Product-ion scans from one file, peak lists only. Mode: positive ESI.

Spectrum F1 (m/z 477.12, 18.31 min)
m/z: 365.1234; 459.3091; 458.1642; 387.1419; 467.0439; 207.0309; 468.0694; 267.2174; 417.1932; 419.1375; 416.1696; 430.9492; 409.0868; 386.0776; 432.0842; 362.3101; 429.9323; 419.9934; 441.2428; 407.9619; 382.7696; 468.9641
Height: 100.0; 59.1; 27.5; 22.4; 17.7; 15.0; 14.4; 10.4; 10.1; 9.3; 8.1; 7.2; 6.6; 6.0; 6.0; 5.8; 5.8; 5.4; 5.0; 4.7; 4.6; 4.4

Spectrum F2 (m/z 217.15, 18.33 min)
m/z: 199.0588; 171.0118; 198.1395; 200.1750; 181.1307; 173.0932; 157.0986; 172.0434; 175.1185; 185.0345; 127.1005; 155.1819; 158.1709; 186.2021; 189.1828; 159.1113; 163.1687; 80.9491; 128.1727; 156.1995; 202.2053; 174.1480
Height: 100.0; 79.3; 44.4; 42.6; 25.4; 25.3; 19.8; 16.1; 15.9; 14.0; 9.4; 9.0; 8.6; 7.9; 6.9; 6.0; 5.9; 5.2; 5.2; 4.4; 4.2; 3.9

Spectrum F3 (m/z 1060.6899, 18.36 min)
m/z: 814.8188; 707.8979; 815.7466; 463.6766; 708.7941; 945.7800; 946.7190; 594.6852; 742.8368; 986.7638; 987.7310; 816.6434; 743.8376; 391.6920; 1040.7172; 464.6519; 1030.7762; 1041.6932; 481.6521; 595.7375; 1031.7539; 832.7111
Height: 100.0; 96.0; 58.7; 45.8; 41.1; 37.2; 28.3; 25.7; 19.9; 17.9; 15.4; 13.0; 12.7; 12.3; 12.2; 11.3; 11.2; 11.2; 10.0; 9.5; 9.1; 6.6

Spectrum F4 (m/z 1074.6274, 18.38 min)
m/z: 831.4818; 724.5090; 1057.6116; 832.4586; 723.4913; 962.6438; 830.4996; 725.4653; 1003.6885; 963.5566; 1058.6544; 1047.6859; 759.5819; 479.3037; 961.8114; 1004.6785; 480.2984; 610.5078; 833.5841; 1048.6617; 611.5099; 733.6528
Height: 100.0; 52.2; 46.0; 37.8; 32.4; 31.7; 31.0; 24.1; 18.3; 17.2; 17.1; 16.3; 14.0; 12.1; 11.8; 10.7; 9.6; 8.7; 8.3; 7.9; 7.8; 7.3

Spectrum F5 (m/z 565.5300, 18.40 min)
m/z: 547.1488; 546.1932; 548.1771; 555.5611; 445.1427; 519.0642; 520.1480; 504.1734; 521.2935; 506.0181; 449.0110; 528.9849; 535.6790; 402.3367; 507.0769; 444.1842; 497.0961; 475.1296; 427.1689; 505.0621; 382.3809; 482.0593
Height: 100.0; 96.6; 30.6; 28.3; 26.2; 21.7; 21.1; 19.8; 18.2; 16.8; 16.6; 16.3; 12.9; 12.8; 12.3; 12.3; 12.0; 11.4; 11.4; 11.3; 10.9; 10.6

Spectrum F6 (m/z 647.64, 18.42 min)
m/z: 629.2483; 628.3865; 527.1699; 630.1733; 601.0375; 557.1262; 586.4463; 531.1611; 602.0695; 528.2830; 637.8060; 611.2155; 600.1335; 305.1755; 588.2166; 423.2056; 466.3365; 610.4792; 631.2430; 612.1982; 467.2779; 482.5579
Height: 100.0; 63.9; 59.5; 57.5; 30.5; 26.9; 22.1; 22.0; 19.4; 18.5; 17.9; 17.2; 16.0; 14.4; 14.2; 14.2; 13.5; 13.5; 13.5; 12.8; 12.6; 12.5

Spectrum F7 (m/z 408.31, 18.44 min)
m/z: 390.2006; 391.2362; 250.2076; 372.1946; 389.1922; 232.1994; 348.1342; 347.1365; 371.2281; 233.2688; 180.1387; 349.1566; 215.1638; 363.1232; 373.1758; 362.2407; 266.2803; 398.4857; 251.1027; 221.1805; 392.2040; 249.1691
Height: 100.0; 27.5; 23.4; 18.8; 16.4; 9.9; 9.5; 8.4; 5.8; 5.3; 5.2; 5.0; 4.9; 4.8; 4.6; 4.4; 4.2; 4.1; 3.5; 2.9; 2.5; 2.5

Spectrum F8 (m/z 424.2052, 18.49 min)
m/z: 407.2743; 250.1659; 406.3669; 232.2135; 371.2373; 408.2611; 390.2734; 251.2157; 389.1725; 233.2872; 176.1675; 365.2233; 372.3283; 348.2128; 405.2614; 347.4306; 391.3471
Height: 100.0; 99.2; 43.1; 26.1; 12.5; 9.8; 8.3; 6.6; 4.3; 3.7; 3.6; 3.1; 2.9; 1.8; 1.6; 1.5; 1.0

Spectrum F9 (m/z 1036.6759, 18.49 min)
m/z: 685.5035; 1018.7155; 905.5210; 596.4745; 441.2888; 695.5321; 667.4615; 1018.0662; 923.5945; 554.3667; 483.2376; 877.6829; 808.5175; 792.5383; 578.3909; 922.8888; 465.1780; 677.3016; 1008.5155; 352.2360; 877.0789; 370.2953
Height: 100.0; 40.6; 28.4; 18.7; 14.5; 13.9; 13.7; 13.5; 12.8; 9.9; 9.5; 9.4; 9.2; 6.9; 6.8; 5.9; 5.8; 5.5; 5.5; 5.3; 5.2; 5.1

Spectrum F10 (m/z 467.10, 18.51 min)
m/z: 448.1521; 449.1003; 407.0376; 457.0175; 406.1081; 422.2601; 450.1669; 352.0724; 347.1716; 419.9133; 424.2249; 305.1808; 395.3934; 438.1310; 408.0557; 423.2699; 376.3340; 354.1467; 436.4973; 396.4088; 437.3463; 338.3474
Height: 100.0; 64.6; 50.2; 37.5; 33.8; 33.7; 27.8; 25.6; 23.2; 21.9; 21.9; 19.0; 18.9; 17.4; 17.4; 15.0; 14.3; 14.1; 14.0; 14.0; 14.0; 13.3

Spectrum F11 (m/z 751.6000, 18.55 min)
m/z: 733.2822; 732.4496; 566.5935; 734.1552; 741.3156; 714.7739; 706.2209; 691.4628; 692.5580; 666.9250; 720.8898; 693.9474; 679.1780; 709.0081; 742.3884; 683.2959; 728.5454; 631.8573; 687.0350; 409.3525; 735.0085; 558.2062
Height: 100.0; 87.5; 66.3; 64.3; 42.3; 39.4; 34.2; 31.6; 30.3; 29.5; 26.1; 24.6; 22.2; 20.2; 18.5; 18.4; 17.9; 17.4; 16.9; 16.1; 16.1; 15.9

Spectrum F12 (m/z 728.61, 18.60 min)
m/z: 710.2885; 709.2898; 711.1661; 682.9519; 712.1609; 684.5129; 667.1272; 682.0460; 718.7194; 639.2728; 668.9503; 611.1102; 616.7908; 660.9119; 667.9976; 642.2539; 693.0952; 598.4352; 391.3680; 580.0024; 612.3713; 680.8562
Height: 100.0; 94.9; 47.3; 29.2; 22.6; 21.7; 21.4; 21.3; 20.7; 19.9; 19.2; 18.3; 18.0; 17.6; 17.2; 17.1; 15.6; 15.1; 14.8; 14.3; 14.1; 14.1

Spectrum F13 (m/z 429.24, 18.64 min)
m/z: 411.3027; 410.3201; 368.1604; 341.1349; 369.1313; 385.2687; 249.1069; 383.0825; 419.2979; 361.0808; 412.2438; 338.9969; 338.0228; 362.3668; 384.2240; 382.0417; 386.3031; 420.3665; 309.0787; 248.1553; 367.1737; 393.0171
Height: 100.0; 84.8; 54.8; 51.1; 36.7; 34.5; 34.1; 32.3; 29.4; 28.8; 26.8; 25.1; 22.4; 22.2; 22.2; 18.9; 18.2; 16.4; 14.7; 14.2; 13.3; 12.5

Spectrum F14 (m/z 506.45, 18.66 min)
m/z: 488.1506; 487.1585; 489.1346; 365.2717; 407.1892; 310.2562; 460.0471; 163.0403; 447.2398; 416.0736; 496.3393; 461.0109; 387.1252; 445.2047; 471.3395; 326.1895; 470.2271; 462.1818; 164.0560; 446.1531; 438.0212; 463.3001
Height: 100.0; 98.1; 76.4; 74.6; 47.1; 37.3; 36.9; 33.6; 32.0; 31.3; 30.6; 29.6; 23.8; 21.7; 21.1; 20.6; 20.5; 20.2; 20.2; 19.7; 19.4; 17.8

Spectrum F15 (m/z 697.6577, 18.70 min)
m/z: 579.2082; 681.3028; 527.3428; 680.2712; 423.1321; 639.1785; 529.2545; 682.3097; 528.3162; 578.3340; 357.2363; 638.1396; 356.1952; 580.1323; 429.1296; 654.4553; 663.2062; 655.4509; 537.1227; 609.1776; 551.2850; 670.3097
Height: 100.0; 77.7; 65.8; 58.2; 56.5; 52.1; 42.2; 38.0; 34.0; 32.2; 29.8; 22.1; 15.6; 14.6; 14.4; 14.2; 14.1; 13.1; 12.7; 12.5; 12.4; 12.2

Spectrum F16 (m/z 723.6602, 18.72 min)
m/z: 706.9823; 708.0773; 666.1140; 527.2005; 718.7303; 664.9845; 605.9099; 499.4667; 639.0416; 682.4777; 642.2220; 715.7678; 610.6187; 708.8610; 689.0868; 690.0120; 660.9166; 696.0632; 539.2059; 641.1594; 680.2418; 716.8618
Height: 100.0; 81.6; 26.3; 25.3; 20.1; 19.9; 18.4; 18.2; 17.6; 17.0; 16.8; 16.7; 16.3; 15.8; 14.8; 14.3; 13.7; 13.5; 13.2; 12.9; 12.5; 12.5

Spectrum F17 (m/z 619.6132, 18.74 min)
m/z: 603.2700; 602.3334; 615.7870; 604.2703; 611.5321; 560.6187; 500.7235; 505.1599; 339.3591; 565.3339; 577.2582; 562.1837; 576.4834; 585.1058; 575.4094; 561.2676; 508.2886; 612.5326; 501.3584; 531.2045; 590.5952; 474.2644
Height: 100.0; 64.4; 55.7; 35.7; 27.0; 21.3; 16.5; 16.3; 16.2; 14.8; 14.0; 13.5; 13.5; 13.0; 12.9; 12.6; 11.8; 11.1; 11.0; 9.9; 9.6; 9.4

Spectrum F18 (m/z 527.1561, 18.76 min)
m/z: 366.1985; 348.1458; 468.1879; 365.2044; 347.1820; 510.2222; 367.2464; 469.2253; 349.1790; 467.3649; 511.2274; 408.0821; 512.2684; 306.1729; 519.5760; 203.0835; 305.3268; 409.2538; 368.3146; 204.1564; 470.3064; 438.0922
Height: 100.0; 86.0; 72.6; 58.3; 50.2; 40.1; 21.9; 20.5; 19.8; 17.0; 14.8; 14.3; 7.2; 5.9; 3.8; 3.6; 3.3; 3.3; 2.6; 2.5; 2.5; 2.1

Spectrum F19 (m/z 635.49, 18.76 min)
m/z: 616.3043; 617.2655; 625.5811; 618.3356; 484.0926; 598.3031; 575.3795; 446.3061; 514.2576; 390.2110; 515.1586; 590.2294; 574.2338; 519.4178; 423.2251; 424.0750; 520.4524; 472.0760; 506.3105; 599.2028; 473.2835; 604.9664
Height: 100.0; 65.4; 58.3; 21.3; 17.0; 17.0; 16.4; 16.1; 14.7; 13.5; 13.2; 12.7; 12.3; 11.8; 11.5; 11.2; 11.2; 10.7; 10.6; 10.6; 10.0; 10.0

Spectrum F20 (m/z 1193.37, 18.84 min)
m/z: 689.2538; 1030.4115; 1175.1477; 1132.4232; 688.1979; 711.4870; 1179.5865; 1029.5955; 849.8240; 1174.2960; 1012.4016; 1011.5577; 1086.2722; 1134.3953; 1090.4153; 1031.4564; 509.6028; 910.4216; 1142.2889; 1176.4900; 523.4552; 1018.5995
Height: 100.0; 37.6; 32.4; 24.2; 20.8; 17.6; 16.8; 16.7; 16.2; 15.3; 14.8; 14.1; 14.1; 12.7; 12.7; 11.9; 11.9; 11.4; 11.3; 11.3; 11.3; 11.2

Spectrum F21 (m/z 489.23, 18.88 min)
m/z: 471.2485; 470.2856; 398.9948; 472.2273; 443.0634; 429.1042; 479.1577; 397.9925; 428.3423; 420.9785; 339.0977; 369.0974; 387.1278; 365.1535; 357.3721; 419.8445; 441.9668; 453.2122; 452.0422; 444.2565; 483.2453; 480.1584
Height: 100.0; 62.7; 41.8; 28.7; 23.1; 22.3; 19.9; 17.7; 17.4; 15.8; 15.0; 12.4; 11.7; 11.0; 10.7; 10.7; 10.6; 10.4; 10.2; 10.1; 10.1; 9.9

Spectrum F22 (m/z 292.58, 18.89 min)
m/z: 274.2280; 275.1601; 282.8648; 250.9560; 247.2490; 201.9611; 248.0663; 232.1975; 262.1310; 222.2141; 246.0393; 233.1197; 285.8586; 276.0405; 268.8703; 200.9469; 249.1365; 179.1816; 263.0981; 259.1233; 207.2656; 210.1069
Height: 100.0; 86.6; 41.9; 39.5; 38.8; 37.8; 30.8; 21.4; 20.5; 19.1; 17.8; 16.5; 14.7; 13.8; 13.5; 11.7; 11.6; 10.8; 10.5; 9.9; 9.5; 9.4

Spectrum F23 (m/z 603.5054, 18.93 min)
m/z: 584.9604; 586.0206; 556.9766; 566.8711; 543.1146; 527.3497; 483.1754; 423.0709; 490.1056; 584.0216; 482.4885; 593.5274; 567.8777; 545.2613; 557.9553; 534.9984; 513.2087; 594.6865; 544.1749; 558.6783; 587.2675; 472.1952
Height: 100.0; 43.9; 27.5; 23.1; 17.3; 16.0; 12.7; 11.2; 11.2; 10.7; 10.2; 10.1; 9.5; 9.4; 9.4; 9.3; 9.2; 9.1; 8.3; 8.3; 7.9; 7.8

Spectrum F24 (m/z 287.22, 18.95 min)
m/z: 269.0677; 268.1445; 227.0746; 226.1549; 270.1063; 241.1419; 242.1685; 151.0983; 196.1995; 150.0537; 243.0988; 280.1342; 256.2358; 229.1835; 225.1899; 201.1331; 208.2464; 175.1277; 218.0665; 244.1877; 198.1506; 219.1471
Height: 100.0; 90.3; 50.9; 44.2; 36.2; 28.9; 28.6; 22.4; 19.6; 19.5; 18.1; 16.2; 14.3; 13.9; 13.4; 12.9; 12.8; 12.7; 12.4; 12.4; 11.8; 11.5

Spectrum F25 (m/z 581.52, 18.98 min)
m/z: 563.2111; 562.4719; 564.1870; 535.0833; 571.5543; 536.1847; 401.0850; 468.1402; 521.1239; 534.3832; 520.3186; 572.5161; 413.2278; 412.1872; 545.1429; 423.0824; 491.1543; 484.8874; 461.1029; 537.4431; 512.9065; 460.4960
Height: 100.0; 56.5; 48.2; 35.7; 23.4; 21.0; 20.2; 18.4; 17.8; 16.4; 16.2; 16.1; 15.8; 15.7; 14.5; 14.3; 14.3; 13.6; 12.8; 12.2; 11.8; 11.1

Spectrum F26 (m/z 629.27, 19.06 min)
m/z: 611.3085; 610.2249; 527.1923; 592.1140; 612.3704; 569.0554; 570.2802; 581.9879; 513.1204; 593.1606; 543.1275; 582.9548; 567.8643; 448.2318; 538.8879; 584.1528; 538.0639; 619.0479; 532.1832; 589.7096; 514.0023; 364.9538
Height: 100.0; 83.1; 34.8; 22.0; 19.3; 18.3; 15.7; 15.3; 15.1; 14.0; 13.1; 12.5; 10.9; 10.7; 10.6; 10.4; 10.2; 10.0; 8.9; 8.6; 8.3; 8.1

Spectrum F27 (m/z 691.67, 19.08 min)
m/z: 630.2262; 528.3020; 510.2518; 672.1495; 673.1050; 509.1732; 413.3695; 527.3671; 511.2208; 570.2964; 631.1404; 674.1105; 529.1734; 366.1608; 347.2208; 348.1996; 365.2365; 423.1959; 629.2397; 601.2446; 653.9883; 572.2051
Height: 100.0; 92.3; 91.2; 82.1; 76.7; 50.1; 44.3; 38.7; 35.6; 32.7; 32.1; 30.0; 28.9; 23.7; 22.8; 22.4; 20.4; 16.6; 15.3; 14.1; 12.2; 11.7

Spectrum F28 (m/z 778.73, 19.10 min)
m/z: 759.7590; 760.8503; 717.9567; 734.0023; 697.6477; 757.7645; 598.0183; 761.6987; 590.8029; 768.6658; 741.8573; 732.1915; 716.5596; 733.1631; 688.5411; 718.8767; 715.5428; 527.3025; 616.2087; 720.5247; 706.2109; 711.2803
Height: 100.0; 48.5; 18.9; 14.6; 13.9; 13.6; 12.0; 11.6; 11.5; 11.5; 10.5; 9.6; 9.2; 9.2; 9.1; 8.7; 7.9; 7.9; 7.4; 7.3; 7.1; 6.9

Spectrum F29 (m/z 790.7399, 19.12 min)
m/z: 771.5986; 772.5405; 731.1241; 773.4392; 730.2098; 677.6617; 689.1281; 669.2912; 671.2267; 747.5239; 704.8685; 745.5234; 744.6068; 617.3166; 759.4062; 670.2706; 561.4952; 538.0707; 746.5342; 527.4635; 674.4501; 660.3254
Height: 100.0; 69.1; 46.7; 37.3; 29.1; 26.6; 24.9; 23.3; 20.7; 19.6; 19.1; 19.0; 18.7; 18.6; 17.5; 17.4; 16.9; 16.3; 15.8; 15.4; 15.4; 15.3

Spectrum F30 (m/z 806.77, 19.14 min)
m/z: 787.5194; 788.3655; 789.1936; 770.6329; 748.3964; 797.0862; 747.4707; 745.9318; 758.8279; 741.1240; 760.7952; 711.3169; 769.3918; 752.6089; 775.8877; 717.0278; 774.0862; 783.3379; 635.1954; 779.1455; 584.8384; 780.7834
Height: 100.0; 55.9; 41.0; 15.8; 12.9; 12.0; 11.0; 10.9; 10.9; 10.1; 10.0; 9.3; 8.5; 8.0; 8.0; 7.2; 7.1; 6.9; 6.3; 6.3; 6.2; 6.2

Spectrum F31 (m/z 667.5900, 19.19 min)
m/z: 649.0724; 527.2131; 650.1237; 648.1369; 570.0288; 429.2793; 577.0872; 631.0049; 620.9364; 607.0206; 487.1614; 528.2448; 570.9797; 576.0706; 538.1071; 621.9600; 606.1199; 630.0547; 604.2206; 632.0222; 486.1272; 594.2021
Height: 100.0; 39.5; 30.0; 29.7; 22.5; 22.0; 21.3; 19.1; 18.9; 14.0; 13.2; 11.8; 10.4; 10.2; 9.5; 9.4; 8.4; 7.7; 7.3; 7.1; 6.5; 6.2

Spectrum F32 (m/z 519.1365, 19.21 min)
m/z: 500.3548; 501.4148; 281.1436; 502.9374; 298.7734; 512.8160; 472.8821; 472.0770; 483.0681; 459.1103; 392.3284; 502.2742; 428.0172; 434.4787; 473.7683; 490.4989; 336.3264; 338.2858; 422.1282; 266.3228; 447.3092; 436.4276
Height: 100.0; 97.2; 84.1; 57.2; 28.5; 24.6; 24.0; 22.8; 22.7; 21.9; 21.0; 19.7; 19.3; 19.2; 18.0; 16.4; 15.5; 15.5; 14.8; 13.6; 13.5; 13.3

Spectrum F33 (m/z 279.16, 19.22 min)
m/z: 205.0448; 149.0910; 235.1620; 261.1616; 260.3029; 231.9587; 203.0539; 233.1958; 190.1445; 188.2364; 230.9162; 262.2644; 223.1799; 219.0867; 242.9551; 236.2298; 210.2467; 237.0923; 249.1477; 217.1508; 270.0925; 218.2016
Height: 100.0; 46.4; 28.3; 11.4; 7.5; 5.2; 4.4; 4.2; 3.7; 2.9; 2.7; 2.6; 2.2; 2.1; 2.1; 2.0; 1.9; 1.6; 1.6; 1.5; 1.4; 1.3

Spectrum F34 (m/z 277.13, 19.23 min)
m/z: 203.0301; 230.7946; 259.1984; 229.7505; 235.1973; 157.1601; 217.0916; 260.1679; 186.2215; 240.9706; 233.0573; 209.0857; 268.2645; 213.1232; 232.0126; 214.0352; 97.0269; 191.1719; 205.0884; 187.2296; 165.1466
Height: 100.0; 42.6; 22.5; 5.4; 5.4; 5.3; 4.1; 3.4; 2.4; 2.1; 2.0; 1.8; 1.5; 1.3; 1.3; 1.2; 1.2; 1.2; 1.1; 1.1; 1.1

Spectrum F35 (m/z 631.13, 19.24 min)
m/z: 613.1440; 612.0557; 584.0078; 586.0294; 614.1371; 571.2411; 569.8223; 540.0939; 288.2252; 621.0635; 562.1154; 593.7164; 584.9398; 611.2922; 600.2411; 572.0890; 510.2025; 545.9001; 573.1887; 594.4469; 565.8795; 517.5222
Height: 100.0; 92.1; 21.4; 19.1; 17.5; 15.6; 14.7; 13.9; 13.6; 12.4; 12.1; 11.8; 11.3; 11.3; 10.7; 10.4; 10.2; 10.2; 9.9; 8.9; 8.8; 8.8

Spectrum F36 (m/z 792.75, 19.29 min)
m/z: 773.6150; 774.9078; 774.2950; 755.8617; 745.7469; 759.4694; 746.9769; 734.2307; 706.9550; 775.8199; 748.9137; 792.7603; 708.2549; 733.1967; 731.5504; 760.4972; 735.5374; 743.4963; 747.8563; 694.3272; 772.0680; 783.9769
Height: 100.0; 68.4; 52.6; 26.9; 25.9; 22.8; 18.8; 18.6; 18.4; 16.6; 16.5; 15.7; 15.0; 14.6; 13.1; 12.6; 12.4; 12.2; 11.9; 11.8; 11.3; 11.2

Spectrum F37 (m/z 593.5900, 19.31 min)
m/z: 355.1991; 574.9929; 576.0255; 576.8434; 413.1740; 310.3838; 546.8887; 481.4092; 547.7631; 371.0676; 583.4996; 557.0840; 250.7841; 311.3116; 534.0715; 284.3546; 357.3337; 461.9548; 525.0290; 267.0771; 508.2455; 586.2760
Height: 100.0; 43.4; 40.7; 17.4; 15.1; 14.2; 14.2; 11.1; 9.5; 9.5; 9.0; 8.7; 8.3; 8.3; 7.6; 7.2; 6.4; 6.1; 6.0; 5.7; 5.6; 5.4

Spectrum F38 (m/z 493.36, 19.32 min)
m/z: 475.3397; 474.0954; 476.2974; 474.7260; 483.9348; 434.1391; 373.3020; 374.1820; 380.3231; 447.2622; 433.1336; 404.1615; 366.3411; 464.5391; 375.1306; 448.2160; 436.4962; 408.3269; 450.3870; 449.3869; 403.0867; 483.1176
Height: 100.0; 77.5; 51.0; 45.4; 31.2; 24.2; 21.8; 21.4; 18.2; 18.2; 17.0; 16.8; 16.3; 15.7; 15.4; 15.3; 15.0; 14.8; 14.8; 14.7; 14.7; 14.6

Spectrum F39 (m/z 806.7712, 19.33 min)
m/z: 786.0514; 745.4197; 786.8796; 785.3815; 787.5062; 746.6937; 803.4869; 671.3168; 658.1689; 759.5985; 758.1115; 795.5419; 768.7209; 788.3612; 718.3506; 777.1311; 804.3879; 736.5074; 684.8799; 735.3453; 703.1349; 684.0182
Height: 100.0; 89.0; 74.8; 73.6; 32.4; 27.8; 24.4; 19.7; 16.2; 15.6; 14.5; 14.5; 13.4; 13.1; 13.0; 11.9; 11.5; 11.4; 11.1; 10.9; 10.8; 10.7

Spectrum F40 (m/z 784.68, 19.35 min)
m/z: 766.2382; 767.2839; 765.3678; 740.7866; 777.2177; 751.9194; 739.1989; 749.1450; 737.5250; 761.4480; 725.1029; 723.6857; 655.2365; 549.5643; 704.1438; 779.2180; 698.9351; 663.6876; 657.8101; 719.4384; 685.4825; 587.2604
Height: 100.0; 97.4; 87.3; 56.6; 48.1; 37.1; 36.8; 34.1; 33.0; 32.4; 28.5; 27.2; 23.6; 23.5; 22.0; 22.0; 20.3; 20.1; 19.4; 18.7; 18.0; 17.3

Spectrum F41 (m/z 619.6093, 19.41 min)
m/z: 599.0859; 557.1233; 598.2940; 599.9576; 600.5607; 558.1479; 616.4120; 572.1715; 581.0294; 437.0379; 570.5402; 571.1470; 559.3002; 556.1363; 280.3521; 582.1011; 309.3216; 607.5873; 526.1218; 497.1540; 274.2129; 586.9131
Height: 100.0; 46.5; 35.7; 35.4; 35.1; 28.9; 23.8; 21.1; 18.9; 16.7; 15.0; 14.8; 13.6; 13.3; 13.0; 12.9; 11.9; 11.8; 11.7; 10.7; 10.4; 10.2

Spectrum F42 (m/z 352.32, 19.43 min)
m/z: 335.2891; 334.2596; 333.1767; 275.0648; 272.2507; 336.3613; 291.0895; 279.1797; 323.1821; 273.1595; 261.0509; 317.3201; 263.1600; 307.1862; 280.2112; 282.2808; 293.1984; 251.1914; 309.2507; 292.0991; 308.1812; 315.1064
Height: 100.0; 35.8; 28.9; 19.6; 14.7; 12.8; 11.3; 10.9; 9.6; 8.3; 8.3; 6.9; 6.6; 6.1; 5.5; 5.5; 5.3; 5.1; 5.0; 4.5; 4.3; 4.1

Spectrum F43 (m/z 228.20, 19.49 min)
m/z: 193.1896; 211.1323; 210.1900; 175.1713; 209.1118; 159.0870; 151.1719; 191.1469; 182.2160; 95.1105; 197.1375; 183.1417; 187.9877; 155.0766; 187.0187; 199.1956; 127.0999; 161.0028; 123.0884; 183.9913; 198.0698; 171.1140
Height: 100.0; 82.6; 69.4; 64.7; 33.6; 18.2; 11.0; 10.6; 10.4; 7.8; 7.5; 6.4; 6.2; 6.0; 5.6; 5.5; 5.0; 4.8; 4.7; 4.6; 3.9; 3.6

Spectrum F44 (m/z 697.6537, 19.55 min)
m/z: 679.8159; 678.7440; 527.2878; 650.9785; 661.8649; 660.9304; 681.1564; 651.9875; 677.7099; 660.0774; 634.4756; 633.2579; 650.2104; 640.7147; 611.8317; 492.9974; 606.9188; 602.1749; 632.0533; 608.0858; 670.7327; 673.8040
Height: 100.0; 84.1; 19.4; 17.5; 17.0; 16.5; 14.4; 12.1; 11.0; 10.1; 8.7; 8.2; 7.2; 6.9; 6.8; 6.7; 6.7; 6.4; 6.3; 6.2; 6.0; 5.9

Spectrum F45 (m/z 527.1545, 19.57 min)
m/z: 365.1820; 347.1109; 467.2203; 509.1536; 468.3170; 366.2954; 348.1340; 525.5820; 508.0974; 510.3422; 428.2113; 480.9846; 407.2524; 305.1579; 203.2617; 491.1230; 507.4362; 357.4073; 431.2206; 517.0325; 480.0235; 436.9951
Height: 100.0; 94.5; 59.5; 50.3; 12.5; 12.1; 12.0; 11.5; 11.5; 11.3; 7.7; 7.3; 5.2; 4.9; 4.6; 4.1; 4.1; 4.0; 3.9; 3.3; 3.2; 3.0

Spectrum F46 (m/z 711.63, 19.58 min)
m/z: 692.8477; 693.8312; 691.9502; 674.9059; 664.8964; 675.9766; 648.1178; 694.8078; 627.0098; 650.6891; 666.9911; 625.9596; 674.0145; 665.7843; 621.9750; 679.0802; 483.2947; 647.0557; 615.0508; 649.2021; 531.0225; 624.9577
Height: 100.0; 70.7; 27.8; 27.7; 25.9; 21.9; 18.2; 14.1; 13.9; 13.7; 13.3; 11.1; 11.0; 10.9; 10.7; 10.4; 10.3; 9.6; 9.6; 8.9; 8.7; 8.5

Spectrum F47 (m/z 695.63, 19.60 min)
m/z: 676.7933; 677.8354; 413.3362; 675.9136; 648.8573; 679.1570; 659.0413; 658.1288; 649.8688; 610.1553; 605.1437; 598.0170; 385.4312; 357.2750; 647.8051; 538.1010; 604.0949; 660.0223; 666.2657; 631.0192; 667.4373; 578.9457
Height: 100.0; 68.2; 49.1; 45.5; 26.0; 25.0; 20.6; 18.2; 14.6; 10.9; 10.1; 8.7; 8.5; 8.4; 8.4; 8.3; 8.3; 8.2; 7.7; 7.6; 7.5; 7.2

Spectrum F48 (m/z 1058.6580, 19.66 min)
m/z: 814.5753; 707.6035; 945.6383; 463.4433; 815.5791; 594.5504; 742.6618; 708.5917; 986.6979; 946.6675; 391.4732; 1030.6733; 1040.7837; 987.7189; 481.4688; 832.5786; 743.6801; 1031.7064; 464.4530; 595.5528; 671.6594; 1041.7126
Height: 100.0; 80.2; 42.8; 35.3; 30.6; 24.5; 22.4; 20.1; 19.0; 16.7; 15.0; 10.6; 10.5; 9.9; 9.1; 7.7; 7.5; 5.9; 5.5; 5.2; 5.2; 5.1

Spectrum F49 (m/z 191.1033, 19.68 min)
m/z: 173.1786; 150.0609; 174.1451; 144.1538; 135.1574; 145.1834; 172.1571; 147.0886; 118.9534; 179.8262; 127.0467; 130.1485; 127.9761; 162.0939; 175.1302; 148.9760; 131.0545; 155.9577; 160.9589; 112.0961; 137.1240; 95.0552
Height: 100.0; 63.3; 38.3; 17.2; 16.3; 15.1; 14.4; 12.2; 10.8; 10.7; 10.7; 9.3; 7.9; 7.7; 7.3; 6.7; 4.8; 4.3; 3.5; 3.3; 3.0; 2.8

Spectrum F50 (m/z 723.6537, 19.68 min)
m/z: 704.8352; 713.7699; 705.8363; 706.8944; 686.8087; 665.2560; 677.0088; 693.0558; 723.6603; 715.1051; 678.0398; 714.4734; 662.6858; 718.3375; 610.7983; 700.7815; 678.9091; 637.9990; 658.9506; 674.5020; 676.2071; 651.8989
Height: 100.0; 55.2; 34.2; 19.8; 18.3; 17.9; 17.1; 15.5; 14.5; 14.0; 12.2; 11.8; 11.6; 10.5; 10.4; 9.2; 9.2; 9.1; 9.0; 8.9; 8.0; 7.9

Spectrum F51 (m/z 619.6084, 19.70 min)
m/z: 338.3495; 600.9607; 602.0553; 572.7831; 582.9573; 303.3794; 339.4168; 559.0070; 574.0796; 280.3112; 609.7811; 523.0406; 502.8243; 583.9408; 610.5170; 599.6368; 560.9636; 514.0327; 265.3146; 595.7516; 550.7640; 603.4576
Height: 100.0; 22.6; 9.2; 6.5; 3.5; 3.1; 3.0; 2.1; 2.1; 1.9; 1.8; 1.7; 1.7; 1.5; 1.4; 1.4; 1.3; 1.3; 1.3; 1.3; 1.2; 1.2

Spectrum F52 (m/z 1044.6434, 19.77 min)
m/z: 800.4814; 707.5121; 463.3433; 931.5587; 594.4595; 801.4801; 708.5220; 728.5245; 972.7621; 814.5186; 693.4513; 932.6754; 1026.6495; 391.2880; 945.5360; 481.4535; 973.7939; 1016.6881; 946.5900; 1017.8195; 729.5850; 1027.8000
Height: 100.0; 96.6; 57.8; 56.2; 40.3; 36.5; 30.0; 27.4; 22.8; 22.0; 22.0; 19.9; 18.0; 17.6; 17.5; 15.5; 14.8; 14.0; 14.0; 12.4; 10.7; 10.6

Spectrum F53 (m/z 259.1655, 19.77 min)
m/z: 241.1949; 240.2171; 213.1794; 185.1730; 191.1709; 223.1230; 242.1233; 244.2500; 249.2612; 200.1746; 222.1303; 217.2164; 187.1751; 199.2206; 214.2313; 169.0746; 147.1473; 151.1286; 231.2554; 246.7365; 226.0352; 133.1736
Height: 100.0; 69.0; 36.0; 34.9; 28.4; 27.8; 23.3; 19.3; 19.2; 15.1; 13.9; 13.5; 13.2; 11.9; 11.4; 10.1; 8.5; 8.4; 7.4; 7.0; 6.9; 6.8

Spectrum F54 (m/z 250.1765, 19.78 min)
m/z: 231.1705; 232.1161; 233.0382; 191.0751; 204.0960; 165.1138; 189.0846; 206.0885; 190.1156; 209.2037; 205.1660; 176.1531; 240.2431; 207.0829; 214.2212; 203.0567; 208.1815; 192.0805; 175.0728; 149.1898; 166.1569; 173.0010
Height: 100.0; 74.8; 32.1; 28.0; 27.5; 22.8; 18.4; 14.7; 13.7; 13.4; 11.0; 10.2; 10.0; 9.8; 8.7; 8.3; 8.1; 7.3; 7.1; 7.0; 6.2; 6.2

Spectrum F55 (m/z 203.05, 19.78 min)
m/z: 142.0740; 185.1020; 135.1630; 184.0606; 160.1366; 161.1193; 143.1325; 145.1433; 159.0391; 174.1865; 158.1319; 132.1083; 194.1837; 112.0617; 130.0701; 167.1267; 156.1577; 186.2025; 166.1912; 191.0133; 120.0980; 113.1111
Height: 100.0; 89.2; 79.7; 41.7; 29.0; 22.9; 18.4; 17.8; 16.5; 12.1; 10.9; 10.3; 10.2; 9.4; 9.3; 8.7; 7.9; 7.6; 7.1; 6.6; 5.4; 5.4

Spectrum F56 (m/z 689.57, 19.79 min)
m/z: 671.4979; 509.0970; 527.2545; 629.3140; 670.0117; 347.2409; 365.1210; 591.9657; 510.2647; 630.2550; 528.3063; 670.6577; 642.9993; 569.1945; 652.2770; 592.9961; 628.6329; 652.9937; 467.1836; 644.0759; 609.9961; 599.0085
Height: 100.0; 70.8; 64.7; 46.2; 39.7; 24.2; 22.2; 20.4; 15.5; 15.3; 13.6; 11.1; 9.5; 8.3; 7.3; 7.1; 7.0; 6.3; 5.5; 5.0; 4.2; 4.2

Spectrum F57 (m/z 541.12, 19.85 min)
m/z: 523.2407; 522.1241; 531.1707; 340.3306; 495.0329; 521.4717; 524.5291; 493.9922; 480.2681; 504.0856; 505.1461; 379.1925; 481.2320; 283.2408; 510.6662; 496.0375; 506.0040; 434.0474; 412.2938; 428.3274; 468.2659; 387.0828
Height: 100.0; 54.3; 19.7; 17.2; 12.9; 12.6; 10.6; 9.7; 9.4; 9.3; 9.0; 8.4; 8.3; 7.8; 7.6; 7.3; 7.2; 7.2; 7.1; 6.5; 5.9; 5.8

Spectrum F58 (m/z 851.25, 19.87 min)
m/z: 689.2486; 791.3335; 671.2522; 509.3027; 527.3013; 690.4081; 792.3763; 672.3716; 832.8591; 347.1084; 831.7581; 833.4669; 731.2147; 629.4560; 510.2939; 365.2781; 834.3170; 528.3419; 732.2697; 467.1934; 814.0371; 761.3322
Height: 100.0; 83.5; 82.1; 60.2; 35.9; 20.8; 20.4; 19.7; 15.2; 13.9; 13.3; 10.7; 8.6; 8.6; 6.8; 6.2; 4.3; 3.6; 3.5; 2.7; 2.5; 2.4

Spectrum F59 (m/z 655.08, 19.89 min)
m/z: 636.0217; 637.0547; 626.9525; 637.9625; 617.9343; 647.5535; 608.0270; 527.2079; 644.9939; 568.9221; 595.5604; 619.0627; 608.9124; 611.5450; 596.7615; 591.0316; 597.5292; 523.9109; 538.2438; 634.6158; 535.2871; 569.9358
Height: 100.0; 79.3; 32.2; 19.9; 19.2; 16.7; 16.0; 15.7; 14.5; 12.6; 11.8; 10.8; 10.1; 8.8; 8.2; 7.9; 6.8; 6.8; 6.8; 6.5; 6.4; 6.3

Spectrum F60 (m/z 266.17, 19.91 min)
m/z: 205.0163; 247.1425; 249.0475; 219.0108; 248.1234; 135.0381; 207.1577; 206.1559; 229.1457; 220.1343; 221.1355; 175.1625; 250.0099; 236.1740; 251.0190; 149.1949; 145.1320; 159.0583; 222.1674; 256.2617; 193.1461; 223.0141
Height: 100.0; 42.3; 29.4; 25.5; 21.6; 18.8; 15.0; 12.3; 11.2; 10.2; 9.9; 9.3; 9.3; 9.0; 8.5; 8.0; 7.7; 7.0; 6.9; 6.7; 6.7; 6.5

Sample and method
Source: Bacillus
Instrument: LTQ FT
Study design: Bacterial colonies of many Bacillus and Pseudomonas strains were analysed by nanoDESI MS/MS to build a molecular network of their metabolites. The design compares strains across two genera without treatments.
Method: nanoDESI LTQ FT
Material: bacterial colony
Project: MS/MS networking guided analysis of molecule and gene cluster families - Figure 1
MassIVE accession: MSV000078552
